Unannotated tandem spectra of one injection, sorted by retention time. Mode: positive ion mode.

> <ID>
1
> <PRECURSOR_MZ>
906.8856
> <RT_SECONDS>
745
|mass/charge|relative abundance|
|-----|-----|
|226.951|100|
|362.924|46|
|430.914|28|
|702.867|21|
|566.894|18|
|770.843|15|
|158.966|14|
|143.085|12|
|634.870|12|
|150.125|12|

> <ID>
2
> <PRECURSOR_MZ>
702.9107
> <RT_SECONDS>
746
|mass/charge|relative abundance|
|-----|-----|
|430.912|100|
|226.952|80|
|498.899|45|
|158.962|37|
|362.928|34|
|700.474|29|
|263.159|29|
|699.474|20|
|701.394|19|
|234.156|18|

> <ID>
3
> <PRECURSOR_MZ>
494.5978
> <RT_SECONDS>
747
|mass/charge|relative abundance|
|-----|-----|
|226.951|100|
|492.234|23|
|463.274|19|
|492.549|19|
|362.926|18|
|492.672|18|
|490.810|16|
|255.053|14|
|345.401|14|
|242.281|13|

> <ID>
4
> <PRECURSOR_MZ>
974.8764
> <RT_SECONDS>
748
|mass/charge|relative abundance|
|-----|-----|
|226.952|100|
|362.929|30|
|430.914|25|
|441.299|21|
|158.966|18|
|228.956|16|
|702.858|15|
|770.846|12|
|281.009|12|
|442.298|12|

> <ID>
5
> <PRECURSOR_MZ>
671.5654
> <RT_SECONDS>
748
|mass/charge|relative abundance|
|-----|-----|
|625.514|100|
|275.160|71|
|343.221|67|
|626.518|50|
|345.237|44|
|315.192|42|
|344.231|40|
|136.111|20|
|194.126|20|
|223.130|19|

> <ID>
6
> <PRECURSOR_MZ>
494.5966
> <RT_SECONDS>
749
|mass/charge|relative abundance|
|-----|-----|
|226.951|100|
|158.961|64|
|456.322|28|
|455.319|26|
|425.137|17|
|463.291|17|
|150.120|17|
|492.780|17|
|361.930|16|
|361.264|15|

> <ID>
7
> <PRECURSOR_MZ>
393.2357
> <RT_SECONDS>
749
|mass/charge|relative abundance|
|-----|-----|
|391.205|100|
|226.951|85|
|384.455|84|
|333.199|79|
|150.033|76|
|252.050|73|
|379.310|73|
|325.079|71|
|391.236|69|
|257.079|68|

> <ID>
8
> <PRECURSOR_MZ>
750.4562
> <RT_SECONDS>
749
|mass/charge|relative abundance|
|-----|-----|
|709.378|100|
|711.377|70|
|710.380|58|
|712.379|25|
|713.383|17|
|226.951|10|
|747.844|9|
|694.352|8|
|317.184|6|
|693.346|6|

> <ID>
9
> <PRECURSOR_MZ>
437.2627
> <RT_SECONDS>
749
|mass/charge|relative abundance|
|-----|-----|
|216.930|100|
|435.273|83|
|267.934|82|
|180.134|80|
|435.187|80|
|253.958|78|
|387.250|77|
|101.063|75|
|300.966|73|
|197.197|70|

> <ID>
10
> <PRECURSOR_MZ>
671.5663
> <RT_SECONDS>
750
|mass/charge|relative abundance|
|-----|-----|
|625.515|100|
|275.161|71|
|315.192|70|
|626.520|40|
|344.230|35|
|343.224|32|
|345.238|23|
|234.159|16|
|316.195|16|
|233.112|14|

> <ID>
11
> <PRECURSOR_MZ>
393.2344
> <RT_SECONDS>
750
|mass/charge|relative abundance|
|-----|-----|
|391.314|100|
|239.133|97|
|195.115|90|
|158.964|83|
|167.035|83|
|362.703|81|
|317.117|79|
|391.156|79|
|259.054|76|
|262.132|76|

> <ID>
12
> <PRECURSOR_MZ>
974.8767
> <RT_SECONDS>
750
|mass/charge|relative abundance|
|-----|-----|
|226.952|100|
|566.888|31|
|702.865|29|
|430.913|21|
|441.296|20|
|838.833|19|
|770.854|18|
|362.929|17|
|634.876|16|
|505.341|12|

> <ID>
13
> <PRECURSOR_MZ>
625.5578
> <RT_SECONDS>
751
|mass/charge|relative abundance|
|-----|-----|
|625.553|100|
|581.525|38|
|623.417|34|
|582.521|33|
|315.217|27|
|226.964|26|
|301.159|24|
|420.914|23|
|275.176|23|
|584.524|22|

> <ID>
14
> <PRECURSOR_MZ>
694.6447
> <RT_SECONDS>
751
|mass/charge|relative abundance|
|-----|-----|
|219.114|100|
|649.557|86|
|259.147|77|
|338.289|61|
|298.259|43|
|650.563|32|
|226.965|32|
|220.118|29|
|369.258|27|
|213.141|26|

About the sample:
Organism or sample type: Cyanobacteria
Mass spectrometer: maXis
Preparation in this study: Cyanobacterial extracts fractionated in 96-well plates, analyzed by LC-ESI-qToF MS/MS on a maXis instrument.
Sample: method: LC-ESI-qToF MS/MS, maXis
Study: Cyanobacteria
